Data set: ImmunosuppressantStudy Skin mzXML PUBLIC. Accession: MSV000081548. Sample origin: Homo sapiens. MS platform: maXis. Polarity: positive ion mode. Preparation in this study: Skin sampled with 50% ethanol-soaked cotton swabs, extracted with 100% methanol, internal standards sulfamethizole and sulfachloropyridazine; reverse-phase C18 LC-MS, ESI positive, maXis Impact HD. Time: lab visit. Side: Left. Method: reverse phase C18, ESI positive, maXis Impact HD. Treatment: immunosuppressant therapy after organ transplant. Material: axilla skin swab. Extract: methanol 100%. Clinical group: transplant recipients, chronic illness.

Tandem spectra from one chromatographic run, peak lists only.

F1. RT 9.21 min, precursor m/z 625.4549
233.1759|11; 235.0991|4; 247.9322|5; 248.9775|5; 255.1245|5; 266.9226|5; 287.9447|6; 295.9040|5; 297.8918|5; 308.1525|4; 310.9969|5; 313.1541|6; 313.1987|4; 330.9752|5; 333.9250|5; 353.1152|7; 387.9696|5; 393.9771|6; 447.2979|6; 455.9802|4; 467.3195|4; 468.3058|4; 475.9999|4; 477.0048|4; 477.9888|10; 487.3293|5; 505.3371|5; 540.0036|16; 541.0069|8; 558.0206|7; 559.0109|5; 563.3704|6; 574.8877|5; 622.0286|100; 623.0312|36; 623.9256|5

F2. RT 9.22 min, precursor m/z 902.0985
87.0444|24; 99.0827|11; 117.0938|9; 145.0850|8; 200.1250|10; 203.1299|14; 208.8959|9; 253.1077|9; 255.0026|8; 258.1606|10; 313.2041|7; 319.1190|7; 352.2208|9; 363.1920|8; 371.2506|10; 420.1596|8; 420.7966|9; 423.2251|8; 457.2965|7; 475.2916|7; 589.3429|10; 596.8621|8; 603.4231|6; 705.4328|10; 731.9334|9; 771.4985|9; 788.1371|8; 823.5407|10; 824.5303|7; 868.0918|13; 882.5916|8; 898.6339|7; 899.1452|9; 899.6137|14; 900.1123|6; 902.0984|100

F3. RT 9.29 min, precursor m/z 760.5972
87.0474|2; 100.1142|2; 115.0771|2; 141.1658|2; 155.1010|2; 157.1264|4; 165.1289|2; 169.0855|2; 175.1359|4; 179.0661|2; 197.1151|2; 213.1719|2; 233.1767|3; 234.1781|2; 255.1162|2; 284.8197|2; 314.1684|2; 332.2629|2; 367.1760|2; 367.2761|2; 369.2021|2; 371.2406|2; 401.2051|2; 406.0428|2; 495.2647|2; 554.4274|2; 555.5111|2; 597.9044|2; 600.5319|2; 666.3843|2; 736.5067|2; 752.0153|2; 757.5239|2; 758.0156|2; 758.2307|2; 760.5993|100

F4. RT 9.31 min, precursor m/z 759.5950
82.0762|1; 87.9790|1; 97.0742|1; 117.0932|1; 175.1367|1; 197.0802|1; 233.1772|1; 255.2657|1; 313.3072|1; 314.3100|1; 315.3167|1; 371.7471|1; 389.2301|1; 641.4173|1; 739.6370|1; 756.9864|1; 757.5278|1; 757.5823|1; 759.5960|100

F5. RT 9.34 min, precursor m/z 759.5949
87.0438|1; 117.0905|1; 255.2707|1; 371.2443|1; 545.3679|1; 756.4880|1; 757.4917|1; 759.5956|100

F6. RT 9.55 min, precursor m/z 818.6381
104.0191|5; 104.9963|7; 115.0794|5; 123.0397|5; 159.0393|7; 177.1128|6; 181.0757|6; 184.1407|5; 192.1409|5; 205.0685|6; 223.0978|6; 229.1437|6; 251.0970|5; 253.1523|5; 255.0538|6; 265.1763|5; 318.8931|6; 341.1489|4; 349.1372|5; 355.1687|5; 364.1837|6; 376.9565|5; 380.2424|6; 420.1852|5; 438.2461|6; 487.4427|6; 489.2403|4; 544.1688|5; 545.3708|5; 644.5353|4; 667.4489|5; 727.4640|6; 763.8080|6; 815.6064|11; 815.7366|5; 818.6396|100

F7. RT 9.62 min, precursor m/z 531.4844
123.0364|7; 137.0952|8; 141.0831|8; 194.0892|9; 197.0775|9; 201.1237|8; 205.1512|8; 209.0747|10; 289.2168|8; 291.1473|9; 296.2035|8; 302.1487|8; 368.9508|6; 528.4533|6; 529.3525|6; 531.4852|100

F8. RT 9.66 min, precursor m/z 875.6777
113.1372|6; 117.0914|9; 163.0806|5; 177.1157|6; 206.1424|7; 271.1193|4; 295.0021|4; 380.7478|6; 391.1037|4; 415.1994|5; 425.2040|3; 446.7630|4; 470.1447|5; 476.2570|5; 494.9020|4; 552.1329|5; 740.1582|4; 872.6009|7; 873.0727|5; 873.5947|8; 875.6776|100

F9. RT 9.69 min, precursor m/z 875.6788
127.1467|3; 179.0768|4; 203.1084|5; 265.2581|4; 284.2689|3; 314.3198|3; 321.2232|4; 323.1463|3; 327.1408|2; 329.1574|3; 329.9403|3; 389.1505|3; 443.2381|3; 481.3113|3; 535.8484|4; 548.2227|3; 559.0796|3; 667.1045|3; 667.3411|3; 667.8042|4; 677.4986|3; 737.5214|3; 838.5944|3; 839.5751|3; 871.5056|4; 871.7318|2; 872.5770|3; 873.0759|7; 873.5723|3; 873.6799|5; 874.0939|2; 875.6792|100

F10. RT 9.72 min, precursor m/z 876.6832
87.0486|9; 203.1056|10; 216.9216|14; 234.1264|9; 244.0347|9; 260.0876|9; 283.2679|9; 295.8982|9; 321.1304|10; 341.1315|10; 358.1774|8; 374.2435|9; 525.3568|6; 655.4797|12; 707.4352|11; 873.0607|6; 873.5755|8; 873.7440|7; 874.0745|11; 874.6249|8; 874.7891|10; 876.6845|100
